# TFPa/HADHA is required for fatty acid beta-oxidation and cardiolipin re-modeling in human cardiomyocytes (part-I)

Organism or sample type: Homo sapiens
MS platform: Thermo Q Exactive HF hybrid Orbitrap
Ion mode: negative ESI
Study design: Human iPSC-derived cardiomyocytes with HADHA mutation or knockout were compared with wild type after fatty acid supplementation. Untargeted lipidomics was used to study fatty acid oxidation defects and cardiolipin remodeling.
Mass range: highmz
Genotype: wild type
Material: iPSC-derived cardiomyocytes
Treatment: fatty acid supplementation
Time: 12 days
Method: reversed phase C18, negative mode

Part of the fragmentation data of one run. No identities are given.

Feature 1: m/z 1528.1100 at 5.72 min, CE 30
#peak_mz	Abundance
137.6360	13
175.6731	12
198.4761	12
263.3195	12
304.2567	48
331.2639	100
371.4850	15
381.1805	11
474.6654	13
697.7914	11
750.5425	19
776.5550	16
928.0457	12

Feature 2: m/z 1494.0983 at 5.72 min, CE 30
#peak_mz	Abundance
279.2320	33
283.2632	17
304.2517	73
320.8660	17
331.2650	100
392.1729	16
493.0280	14
742.5380	22
750.5374	95
834.4721	16
1302.1074	17
1317.9022	15

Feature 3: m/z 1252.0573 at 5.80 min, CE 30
#peak_mz	Abundance
120.8665	5
176.0417	5
255.2326	49
281.2484	100
304.2296	17
304.2693	9
351.9135	5
374.0972	5
376.3203	5
436.2834	5
700.5274	44

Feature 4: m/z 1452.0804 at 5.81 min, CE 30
#peak_mz	Abundance
255.2326	40
281.2487	100
303.2330	94
304.2318	25
456.0065	12
548.6658	12
700.5279	63
711.8215	18
750.5402	61

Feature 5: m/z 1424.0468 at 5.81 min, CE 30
#peak_mz	Abundance
189.0434	8
255.2327	35
281.2482	100
304.2520	27
385.3857	6
388.9271	7
447.0148	7
502.0615	7
631.3586	7
700.5283	39
711.0074	9
1068.0459	8
1098.9391	8
1151.0370	8

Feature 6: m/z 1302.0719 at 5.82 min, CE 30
#peak_mz	Abundance
96.0085	10
148.0806	10
151.8062	11
208.1797	10
303.2327	100
304.2553	63
309.3135	10
441.7249	10
441.7909	11
712.1112	18
750.5438	23

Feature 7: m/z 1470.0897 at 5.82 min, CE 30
#peak_mz	Abundance
255.2321	15
279.2794	12
281.2487	98
283.2622	43
304.2456	72
305.2491	100
622.8420	13
691.5020	14
700.5225	19
712.2266	20
768.5573	20
1425.8602	16

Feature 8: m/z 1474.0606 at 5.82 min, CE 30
#peak_mz	Abundance
255.2336	15
281.2480	100
303.2321	53
304.2601	23
316.0434	8
532.1909	10
700.5263	29
710.9573	8
750.5458	18

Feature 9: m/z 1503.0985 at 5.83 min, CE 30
#peak_mz	Abundance
94.4366	6
137.8388	6
139.0753	5
234.1079	6
259.2428	7
279.3351	6
297.2299	6
303.2326	100
304.2393	52
464.3135	22
609.6721	6
711.0823	7
750.5436	35
751.5475	44
796.7573	7

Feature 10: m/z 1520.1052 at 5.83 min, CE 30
#peak_mz	Abundance
72.8527	14
100.6527	16
168.0834	13
283.2651	22
303.2337	100
304.2499	73
305.2510	100
389.8517	14
409.7157	15
710.9962	18
750.5333	55
768.5547	26

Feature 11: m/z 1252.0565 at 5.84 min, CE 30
#peak_mz	Abundance
106.9378	3
255.2337	22
274.7355	3
281.2487	100
304.2599	14
436.2840	6
700.5319	42
711.5745	4
711.6929	3
861.2823	4
1097.6632	4

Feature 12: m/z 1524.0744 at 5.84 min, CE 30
#peak_mz	Abundance
70.2196	7
84.4640	7
85.5473	7
189.6449	7
303.2338	100
304.2593	16
493.5945	8
711.0386	11
750.5467	42

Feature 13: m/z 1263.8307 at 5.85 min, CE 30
#peak_mz	Abundance
76.9827	9
87.0073	45
172.0129	11
278.1418	11
290.0871	100
304.2540	47
423.0660	10
489.4440	11
710.9260	16
733.5632	13
764.9381	11
1263.8397	72

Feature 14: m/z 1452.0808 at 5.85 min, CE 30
#peak_mz	Abundance
78.9576	6
81.9655	2
255.2328	22
259.2423	5
281.2486	100
303.2331	98
304.2517	16
338.8398	2
436.2859	4
464.3129	18
552.8367	3
700.5288	36
750.5424	44
1045.9526	3
1167.0525	3

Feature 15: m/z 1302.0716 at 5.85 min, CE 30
#peak_mz	Abundance
78.9580	3
78.9631	3
259.2435	4
261.2625	3
303.2330	100
304.2616	11
446.3067	5
464.3149	15
750.5435	69
852.9894	3

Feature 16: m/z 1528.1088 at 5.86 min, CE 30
#peak_mz	Abundance
80.3215	16
81.7445	19
89.7359	18
155.3771	16
265.5971	19
303.2326	70
304.2447	100
329.2505	25
531.6587	18
594.4245	17
711.0614	30
750.5446	24
776.5602	30

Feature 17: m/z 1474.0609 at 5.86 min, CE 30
#peak_mz	Abundance
255.2336	19
281.2473	100
303.2331	67
304.2360	48
711.0128	17
750.5410	22
1246.9076	12

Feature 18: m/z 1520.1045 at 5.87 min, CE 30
#peak_mz	Abundance
91.0991	13
96.0362	16
110.2610	15
141.3032	13
157.7154	13
179.2628	13
210.7331	16
273.6389	14
303.2315	100
304.2562	71
305.2490	97
352.3579	13
475.8382	13
712.6909	19
750.5331	30
768.5577	30
807.9422	16
845.0742	17

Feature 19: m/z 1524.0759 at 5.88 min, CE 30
#peak_mz	Abundance
93.5340	6
125.3474	7
137.6472	7
248.1566	6
270.3984	7
303.2337	100
304.2348	22
338.3177	7
750.5450	37
1088.1898	7
1126.5559	7

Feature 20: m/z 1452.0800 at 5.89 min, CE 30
#peak_mz	Abundance
225.1579	6
255.2325	9
281.2489	100
292.7492	6
303.2326	76
304.2550	38
436.2825	8
464.3143	13
700.5321	42
712.5918	8
750.5527	47

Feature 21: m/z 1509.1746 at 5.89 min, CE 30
#peak_mz	Abundance
125.2770	7
137.8808	8
150.7817	6
159.1000	7
163.6657	8
168.4530	7
196.2407	7
259.2423	12
295.7273	8
303.2334	100
304.2556	35
399.9969	7
439.4300	7
440.1956	8
477.0764	7
501.1773	8
557.8635	8
710.9992	8
750.5443	50
906.9318	8

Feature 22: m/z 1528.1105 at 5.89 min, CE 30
#peak_mz	Abundance
79.7646	15
99.9040	15
126.1743	18
128.8445	17
129.9247	17
195.1983	19
303.2333	100
304.2274	34
304.2670	43
329.2479	31
596.5799	19
630.9116	17
1060.6835	24
1337.5276	20

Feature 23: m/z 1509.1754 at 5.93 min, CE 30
#peak_mz	Abundance
104.9674	13
122.5141	14
213.8828	15
303.2322	100
304.2311	54
466.9817	15
750.5419	61
833.2411	18
1241.5842	17

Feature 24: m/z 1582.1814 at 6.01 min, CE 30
#peak_mz	Abundance
78.9577	8
136.9064	7
149.6216	8
155.3126	8
263.1704	8
283.2653	50
284.2686	9
300.0223	8
304.2565	47
311.3467	9
319.2403	10
331.2638	100
332.2672	35
566.3900	8
713.1713	13
713.3246	9
794.5711	33
795.5751	32
1485.9281	9

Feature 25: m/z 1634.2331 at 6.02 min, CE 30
#peak_mz	Abundance
144.5987	12
238.2407	13
281.2500	100
283.2631	27
304.2234	35
304.2645	44
461.8546	14
555.1539	14
712.9704	25
772.5882	21
773.5783	21
831.4519	13

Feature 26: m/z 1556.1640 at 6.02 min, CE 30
#peak_mz	Abundance
79.4757	10
98.5877	10
107.7745	11
164.1629	12
220.6216	11
231.9923	10
283.2649	54
300.0468	12
304.2363	36
305.2489	100
455.9116	12
632.1893	11
711.0326	16
768.0185	10
768.5536	24
819.6193	12
1336.8059	12

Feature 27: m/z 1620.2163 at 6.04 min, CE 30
#peak_mz	Abundance
88.8560	17
125.4878	19
173.8284	20
175.2466	17
182.3083	20
281.2491	78
304.2388	100
711.0115	26
712.7341	22

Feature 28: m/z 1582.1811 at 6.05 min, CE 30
#peak_mz	Abundance
84.9936	6
85.7474	7
87.3028	7
179.6471	7
280.1553	8
283.2651	41
284.2684	9
304.2292	20
304.2692	16
331.2653	100
332.2677	26
713.1806	8
794.5765	18
795.5717	32

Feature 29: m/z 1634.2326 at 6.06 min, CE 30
#peak_mz	Abundance
75.6384	22
112.6953	18
154.1799	20
201.6393	21
281.2482	100
304.2305	69
595.0909	22
772.5851	34
773.5753	20
1182.4563	28

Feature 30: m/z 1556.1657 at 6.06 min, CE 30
#peak_mz	Abundance
78.3788	11
197.0151	12
283.2637	53
304.2307	40
304.2706	24
305.2491	100
306.2496	16
330.6352	11
768.5568	43
769.5590	24
911.1783	15
922.7950	12
1113.2784	12
1197.2328	13
1522.1106	12

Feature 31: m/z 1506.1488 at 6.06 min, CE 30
#peak_mz	Abundance
157.3033	5
269.2489	100
304.2313	16
304.2669	8
385.9077	5
438.6105	5
718.5369	28
1280.9083	6

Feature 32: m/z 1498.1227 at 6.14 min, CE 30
#peak_mz	Abundance
281.2495	100
295.8558	16
304.2451	92
305.2449	18
333.2806	91
407.7092	16
580.3324	17
710.9702	21
752.5621	28
769.6793	19
913.8241	16

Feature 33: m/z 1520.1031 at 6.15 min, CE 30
#peak_mz	Abundance
73.1665	12
80.6028	15
103.1359	13
105.6077	14
121.0951	14
183.3746	15
219.7905	14
281.2484	94
304.2483	80
305.2487	51
306.7219	16
333.2805	100
474.7293	15
711.6509	30
744.5496	17
752.5658	28
838.3938	15

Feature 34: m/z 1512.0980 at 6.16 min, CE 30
#peak_mz	Abundance
109.9633	4
134.0432	5
281.2484	100
283.2653	30
304.2296	13
355.4671	5
486.7889	4
711.5319	6
744.5568	8
1181.8811	6

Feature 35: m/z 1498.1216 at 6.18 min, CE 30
#peak_mz	Abundance
109.8869	9
196.8178	8
198.0562	7
272.2406	8
281.2488	91
283.2644	35
304.2475	43
305.2460	10
333.2798	100
434.9451	8
436.2811	8
694.0861	10
711.5230	9
744.5595	53
752.5618	69
957.8263	8

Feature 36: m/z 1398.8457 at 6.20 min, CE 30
#peak_mz	Abundance
85.0044	21
304.2368	100
376.8158	24
568.7925	26
711.0397	29
929.2891	27
1386.8391	28

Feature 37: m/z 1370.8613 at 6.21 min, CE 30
#peak_mz	Abundance
113.0234	95
235.9660	42
304.2290	100
304.2684	92
412.1165	50
710.9475	88
1079.7321	51

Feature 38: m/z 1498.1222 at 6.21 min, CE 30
#peak_mz	Abundance
107.0510	24
281.2473	100
304.2215	38
304.2599	98
333.2807	31
712.3189	22
954.4580	22
1043.9801	24

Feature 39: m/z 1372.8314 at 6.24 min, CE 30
#peak_mz	Abundance
113.0233	35
153.1957	22
304.2572	100
448.9094	26
539.0525	24
710.9836	34
792.3328	27
801.6044	23
810.8179	23

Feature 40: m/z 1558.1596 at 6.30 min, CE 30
#peak_mz	Abundance
91.0113	9
114.2352	10
304.2625	37
331.2628	100
416.2260	11
711.0001	11
778.5733	53
784.6728	10
1040.7742	11
1179.5300	11
1313.7971	13

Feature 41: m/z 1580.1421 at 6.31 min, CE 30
#peak_mz	Abundance
76.8045	8
77.2267	8
78.9580	9
94.5953	7
95.2166	7
115.4409	9
143.0762	9
147.1255	8
168.1790	8
245.0999	10
268.8909	8
275.0592	8
304.2348	35
304.2727	14
331.2641	100
332.2679	38
626.8190	8
713.2398	8
778.5707	14
779.5760	17
1014.0080	9

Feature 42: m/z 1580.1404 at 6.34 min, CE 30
#peak_mz	Abundance
103.1189	8
197.5488	9
233.0800	9
304.2544	44
305.4600	8
331.2639	100
446.3053	9
544.5003	8
757.2303	8
778.5698	28
1266.7756	9

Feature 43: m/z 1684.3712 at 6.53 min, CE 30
#peak_mz	Abundance
77.7271	7
78.9577	60
89.7029	7
151.3059	8
168.0424	44
221.1930	8
304.2212	14
304.2638	30
698.2458	8
797.6569	100
798.6595	94

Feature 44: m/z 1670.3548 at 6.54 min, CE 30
#peak_mz	Abundance
74.9175	10
78.9578	86
80.4701	11
83.4948	10
118.1842	11
118.8256	11
131.9135	11
168.0419	72
187.9629	14
243.7290	14
304.2251	13
304.2589	37
377.2916	12
711.0179	15
734.7623	11
774.2695	14
797.6556	97
798.6606	100
901.0572	11
998.0485	16

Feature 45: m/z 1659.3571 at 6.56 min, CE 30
#peak_mz	Abundance
78.9578	100
87.1097	17
139.8003	19
158.2506	17
168.0413	60
210.2989	21
261.8096	18
304.2592	56
318.1153	21
744.2470	24
771.6340	77
772.6388	27
797.6575	39
798.6577	70
1000.7346	25

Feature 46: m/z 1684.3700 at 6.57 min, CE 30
#peak_mz	Abundance
78.9576	67
87.1298	6
154.4723	6
168.0419	54
180.0103	8
262.1668	8
304.2563	42
306.4263	10
362.1762	7
402.9825	8
714.0368	9
797.6542	100
798.6547	97
1289.3801	9

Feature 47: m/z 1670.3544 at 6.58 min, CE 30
#peak_mz	Abundance
73.0001	13
78.9577	68
88.9039	14
168.0421	56
304.2505	90
797.6486	78
798.6620	100
1207.8573	15

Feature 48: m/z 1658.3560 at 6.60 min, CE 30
#peak_mz	Abundance
72.3514	17
78.9579	66
83.0304	22
96.8632	19
125.6304	17
201.7676	20
303.2461	19
304.2571	100
312.0336	16
422.0489	20
713.8824	31
767.2084	19
771.6426	42
772.6398	30
797.6588	84
798.6607	37

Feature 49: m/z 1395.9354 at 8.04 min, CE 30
#peak_mz	Abundance
78.9576	19
90.0943	8
152.9949	42
227.2008	10
253.2147	15
279.2335	100
282.7623	10
304.2373	18
360.3693	9
711.2199	11
982.7557	9

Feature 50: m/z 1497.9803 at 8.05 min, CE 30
#peak_mz	Abundance
78.9576	28
79.9756	6
152.9949	42
279.2339	100
304.2486	37
319.3091	8
361.6718	8
415.2246	16
550.0364	8
711.2048	12
1363.6832	9

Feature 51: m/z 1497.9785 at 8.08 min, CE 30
#peak_mz	Abundance
78.9575	29
152.9946	34
244.9395	6
279.2326	100
280.3243	6
304.2368	25
415.2237	10
666.9241	6
695.4651	6
1303.2169	6
